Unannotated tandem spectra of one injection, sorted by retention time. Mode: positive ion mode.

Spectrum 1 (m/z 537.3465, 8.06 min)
Peak m/z;rel. int. [%]
537.3432;100
534.3515;8
497.2882;5
403.2881;4
282.2829;5

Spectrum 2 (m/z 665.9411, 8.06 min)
Peak m/z;rel. int. [%]
663.4712;44
663.4149;44
624.8956;38
611.3602;34
287.9864;34
277.2215;42
233.1914;38
149.1016;38
133.0871;100
89.0616;56

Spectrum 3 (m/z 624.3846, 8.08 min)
Peak m/z;rel. int. [%]
624.3834;3
622.0286;100
558.0173;4
541.0081;2
540.0064;10
477.9885;4
475.9926;2
455.9872;3
415.9754;1
413.9773;1
393.9703;2

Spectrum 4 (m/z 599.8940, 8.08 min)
Peak m/z;rel. int. [%]
598.3125;57
301.1448;48
213.0896;100
177.1166;48
133.0854;59
89.0605;67
87.0463;48

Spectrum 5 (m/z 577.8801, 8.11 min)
Peak m/z;rel. int. [%]
519.2618;34
277.2145;57
133.0860;100

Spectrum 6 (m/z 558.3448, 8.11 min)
Peak m/z;rel. int. [%]
558.3455;100
555.3267;3
89.0609;4

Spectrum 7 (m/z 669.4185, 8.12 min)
Peak m/z;rel. int. [%]
669.4143;100
667.4044;4

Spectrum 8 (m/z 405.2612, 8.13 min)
Peak m/z;rel. int. [%]
405.2615;100
166.0856;5
120.0804;10

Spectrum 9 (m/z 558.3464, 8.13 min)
Peak m/z;rel. int. [%]
558.3462;100
233.1892;5
89.0605;6

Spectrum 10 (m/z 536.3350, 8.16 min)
Peak m/z;rel. int. [%]
536.8313;80
536.3315;100
535.2653;11

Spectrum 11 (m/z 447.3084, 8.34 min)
Peak m/z;rel. int. [%]
447.3117;100
430.1235;26
362.0600;32
344.0427;39
337.1639;19
133.0886;15
107.0866;20

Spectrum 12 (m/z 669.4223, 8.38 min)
Peak m/z;rel. int. [%]
669.4183;100
666.5135;4
633.4078;3
608.3651;4
408.3304;3
149.1371;3

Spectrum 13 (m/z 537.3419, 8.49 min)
Peak m/z;rel. int. [%]
537.3415;100
535.3490;3
535.2678;6
497.2788;4
282.2773;10

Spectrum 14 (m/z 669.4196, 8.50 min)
Peak m/z;rel. int. [%]
669.4191;100
667.8894;4
667.4161;3

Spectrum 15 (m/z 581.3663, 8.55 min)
Peak m/z;rel. int. [%]
581.3644;100
377.3212;3
314.1808;3
299.1376;13
109.1021;5

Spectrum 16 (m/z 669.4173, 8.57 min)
Peak m/z;rel. int. [%]
669.4203;100
667.9015;7
667.4026;12

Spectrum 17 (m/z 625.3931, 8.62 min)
Peak m/z;rel. int. [%]
625.3934;6
623.0323;25
622.0289;100
558.0175;5
541.0108;2
540.0059;12
478.9836;1
477.9901;5
475.9928;3
455.9856;3
415.9696;2
413.9784;1
393.9711;3
351.9588;1
331.9525;2
269.9368;1

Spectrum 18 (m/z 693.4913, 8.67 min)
Peak m/z;rel. int. [%]
693.4918;100
691.9291;5
691.5031;5
691.4227;5
690.9289;12
690.4211;11
660.4113;2
522.5267;2
321.2363;3
317.2065;2
233.1910;2
133.0853;4

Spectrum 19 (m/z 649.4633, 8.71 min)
Peak m/z;rel. int. [%]
649.4656;100
647.9054;5
647.4042;7
646.8961;18
646.3939;26
645.9003;3
277.2166;3

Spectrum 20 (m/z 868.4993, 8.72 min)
Peak m/z;rel. int. [%]
868.4970;100
866.5532;6
866.0063;10
865.5804;14
837.0121;3
836.5042;3
813.4567;3
801.4891;5
758.4810;3
299.0591;3
286.0702;3
277.2131;4
233.1905;6
177.1118;6
144.0783;3
133.0863;8
87.0423;4

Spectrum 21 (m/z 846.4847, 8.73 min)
Peak m/z;rel. int. [%]
846.4860;100
844.5153;6
843.9956;7
815.5167;2
814.9951;3
814.4982;2
801.5024;3
757.4698;2
714.4489;1
669.4012;2
451.2259;1
407.2027;2
363.1797;2
278.2192;2
277.2179;4
259.2005;1
233.1900;5
209.1175;2
147.0788;1
133.0867;3
89.0605;2

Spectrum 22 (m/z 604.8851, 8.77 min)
Peak m/z;rel. int. [%]
604.8854;100
603.3702;7
602.8681;12
602.3751;15
601.3728;4
503.3085;5
502.8122;9
254.2117;4
184.8899;5

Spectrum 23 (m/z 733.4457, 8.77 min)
Peak m/z;rel. int. [%]
733.4437;100
730.9326;5
730.4885;6
355.2070;5
277.2118;10
233.1882;8
133.0839;6

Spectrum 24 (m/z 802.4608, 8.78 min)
Peak m/z;rel. int. [%]
802.4608;100
800.4874;4
799.9827;3
799.5159;1
783.4907;1
771.4661;1
770.9694;2
770.4776;3
758.4725;2
757.4769;3
714.4524;1
713.4518;2
670.4236;1
669.4248;1
637.3798;1
625.3949;1
537.3342;1
495.2583;1
451.2291;1
278.2202;1
277.2158;5
246.1076;1
234.1928;2
233.1905;4
209.1161;1
203.1135;1
177.1127;1
165.0917;1
163.1134;1
148.0841;1
147.0801;1
133.0851;2
124.0804;1
121.0665;1
89.0617;1
87.0455;1

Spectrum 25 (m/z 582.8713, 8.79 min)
Peak m/z;rel. int. [%]
582.8722;70
581.3657;100
581.2595;2
580.8644;6
580.3594;11
579.8646;3
558.0121;2
481.2951;7
480.7987;4
301.1597;3
299.1399;2
298.2355;2
277.2133;2
254.2078;3
233.1884;2
161.1312;2
147.0796;2
121.0664;2
80.9463;2

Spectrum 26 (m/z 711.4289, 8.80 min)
Peak m/z;rel. int. [%]
711.4280;100
709.4539;3
708.9539;4
695.5959;6
694.5741;8
597.4094;5
355.2690;3
355.2171;3
311.6834;3
277.2159;5
255.2107;5
233.1870;4
165.0901;3
133.0840;5
121.0626;4
87.0441;3

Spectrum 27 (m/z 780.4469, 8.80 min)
Peak m/z;rel. int. [%]
780.4461;100
778.4722;3
777.9690;4
777.5220;1
758.4714;2
757.4731;3
749.4632;1
748.9688;1
748.4604;2
739.4620;1
714.4501;1
713.4496;3
670.4367;1
669.4171;2
637.3647;1
625.3947;1
495.2538;1
451.2289;1
407.2034;1
363.1766;1
337.2688;1
321.2447;1
278.2210;1
277.2141;5
255.1573;1
247.2038;1
234.1915;1
233.1898;5
177.1120;1
175.0944;1
165.0908;1
149.0946;1
147.0805;1
133.0858;2
121.0639;1
89.0591;1

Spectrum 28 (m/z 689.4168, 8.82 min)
Peak m/z;rel. int. [%]
689.4161;100
687.4933;2
687.4086;2
686.3817;2
659.4031;3
495.2635;1
452.2318;2
451.2338;2
356.2638;2
355.2632;5
333.1955;2
278.2224;2
277.2141;5
233.1918;4
177.1137;1
147.0829;2
133.0856;2
121.0665;2

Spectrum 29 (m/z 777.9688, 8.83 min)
Peak m/z;rel. int. [%]
777.9633;42
774.4750;15
758.4694;31
757.4688;68
748.9534;30
748.4523;34
736.9296;26
736.4249;51
714.4468;20
713.4431;59
669.4048;30
637.3638;18
625.3883;20
495.2560;13
451.2290;30
407.2096;16
278.2177;32
277.2169;100
264.2630;21
234.1912;28
233.1913;73
210.1177;16
177.1124;15
175.0950;19
167.1051;12
165.0934;35
149.0934;13
147.0824;29
133.0869;46
131.0765;21
121.0641;26
89.0612;16

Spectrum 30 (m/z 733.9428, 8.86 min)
Peak m/z;rel. int. [%]
733.9457;53
714.4487;43
713.4438;67
704.9363;24
704.4363;24
671.4166;9
670.4266;27
669.4211;55
625.3946;33
581.3686;11
537.3399;16
495.2574;14
493.3128;13
451.2245;27
407.2043;18
363.1754;11
358.2804;9
357.2788;15
278.2165;21
277.2165;95
259.2040;9
234.1910;26
233.1897;100
209.1182;13
191.1040;11
177.1112;14
165.0912;28
149.0946;15
147.0797;15
133.0868;37
121.0649;32
89.0595;14

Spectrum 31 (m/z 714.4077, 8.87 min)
Peak m/z;rel. int. [%]
714.4083;100
712.4281;2
711.9293;2
711.4342;1
695.4309;1
683.4333;1
682.9275;1
682.4136;1
670.4177;1
669.4193;4
651.4032;1
626.3972;1
625.3922;2
581.3743;1
537.3374;1
451.2296;1
407.2047;1
278.2198;1
277.2161;3
271.1489;1
259.2043;1
234.1948;1
233.1900;7
165.0904;1
147.0799;1
133.0852;1
121.0647;1

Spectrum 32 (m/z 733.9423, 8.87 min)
Peak m/z;rel. int. [%]
733.9410;14
715.4454;15
714.4465;25
713.4456;78
705.4314;14
704.9320;31
704.4331;38
695.4299;13
670.4258;17
669.4161;64
625.3941;34
607.3798;13
582.3705;14
581.3655;15
537.3386;16
451.2282;26
407.2010;22
357.2811;15
321.2436;15
278.2175;17
277.2168;98
271.1491;16
234.1924;18
233.1903;100
211.1352;13
191.1013;15
177.1145;14
175.0986;12
165.0908;64
147.0806;28
133.0865;35
131.0698;18
121.0641;35
115.0737;13
89.0596;22

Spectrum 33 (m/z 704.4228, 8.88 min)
Peak m/z;rel. int. [%]
704.4211;100
702.4623;2
701.3799;3
700.8727;3
691.4740;2
670.4230;4
669.4326;6
667.9112;2
643.4326;3
625.3875;3
539.2828;2
451.2320;3
407.2066;3
363.1814;3
304.6983;3
278.2151;3
277.2151;12
234.1969;2
233.1920;9
207.1004;2
184.0731;4
165.0912;4
149.0951;3
147.0798;6
133.0858;9
121.0640;9
109.1004;2

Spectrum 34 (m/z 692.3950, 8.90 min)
Peak m/z;rel. int. [%]
692.3945;100
690.4177;1
689.9194;2
689.4186;1
671.4250;1
670.4251;2
669.4194;5
661.4167;1
660.9116;1
660.4120;1
626.3912;1
625.3922;4
607.3796;1
582.3770;1
581.3661;2
537.3427;1
519.3342;1
451.2323;1
407.2035;1
363.1775;1
278.2189;1
277.2154;4
259.2068;1
234.1916;1
233.1900;4
177.1250;1
165.0892;1
147.0799;1
133.0852;2
121.0651;1
89.0576;1

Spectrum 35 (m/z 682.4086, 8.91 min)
Peak m/z;rel. int. [%]
682.4088;100
679.4493;2
670.4210;3
669.4240;9
645.8787;2
645.3890;2
625.3900;2
451.2282;2
407.2059;3
278.2158;3
277.2174;9
259.2067;2
233.1904;11
193.1216;3
177.1072;3
165.0907;3
149.0947;2
135.0767;2
133.0875;2
121.0642;6

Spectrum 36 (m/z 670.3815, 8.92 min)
Peak m/z;rel. int. [%]
670.3813;100
668.4030;1
667.8987;1
667.4001;1
651.4128;1
639.4066;1
638.8987;1
638.4023;1
626.3931;1
625.3948;4
607.3813;1
582.3661;1
581.3673;2
563.3543;1
537.3378;1
495.2575;1
493.3123;1
451.2286;1
449.2850;1
407.2016;1
405.2574;1
363.1800;1
287.1459;1
278.2225;1
277.2161;2
235.1971;1
234.1927;1
233.1888;4
165.0894;1
149.0963;1
147.0795;1
133.0855;1
121.0639;2

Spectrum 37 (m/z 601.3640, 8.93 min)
Peak m/z;rel. int. [%]
601.3633;100
599.4417;3
598.4536;5
451.2385;3
319.2208;2
311.1810;2
277.2166;4
233.1888;5
165.0917;3
133.1057;1
121.0662;1

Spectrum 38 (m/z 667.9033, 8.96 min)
Peak m/z;rel. int. [%]
667.9053;12
651.4100;13
638.8988;22
638.3978;30
626.3978;21
625.3939;58
607.3849;10
599.4357;15
581.3643;28
579.3564;12
563.3525;10
537.3380;16
524.5048;16
495.2587;14
493.3102;12
475.3193;11
451.2278;21
449.2852;19
407.2050;16
363.1746;16
315.1792;10
282.2908;10
278.2176;17
277.2150;68
271.1490;11
240.2690;10
234.1930;17
233.1889;100
209.1147;10
177.1093;10
165.0891;16
149.0951;9
147.0797;18
133.0867;13
121.0637;31
89.0600;11

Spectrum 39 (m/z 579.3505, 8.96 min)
Peak m/z;rel. int. [%]
579.3499;100
577.5604;2
576.4701;2
576.3846;2
560.4647;1
559.4676;2
558.4554;2
523.2833;2
509.2323;1
462.3658;1
407.2024;1
391.3554;2
390.3518;1
389.3512;1
279.2341;2
277.2157;3
233.1882;2
205.1910;1
133.1025;2
122.0673;1
121.0660;3
119.0863;1
109.1019;2

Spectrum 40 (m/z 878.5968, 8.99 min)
Peak m/z;rel. int. [%]
878.5972;100
858.6302;1
298.2380;1
255.2134;1
254.2118;2

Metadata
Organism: Homo sapiens
MS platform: maXis
Preparation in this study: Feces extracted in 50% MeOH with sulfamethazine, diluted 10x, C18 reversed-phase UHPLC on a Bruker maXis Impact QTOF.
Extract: 50% methanol
Method: C18 RP-UHPLC, Bruker maXis Impact
Clinical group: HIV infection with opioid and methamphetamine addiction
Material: feces
Treatment: with buffer
Study: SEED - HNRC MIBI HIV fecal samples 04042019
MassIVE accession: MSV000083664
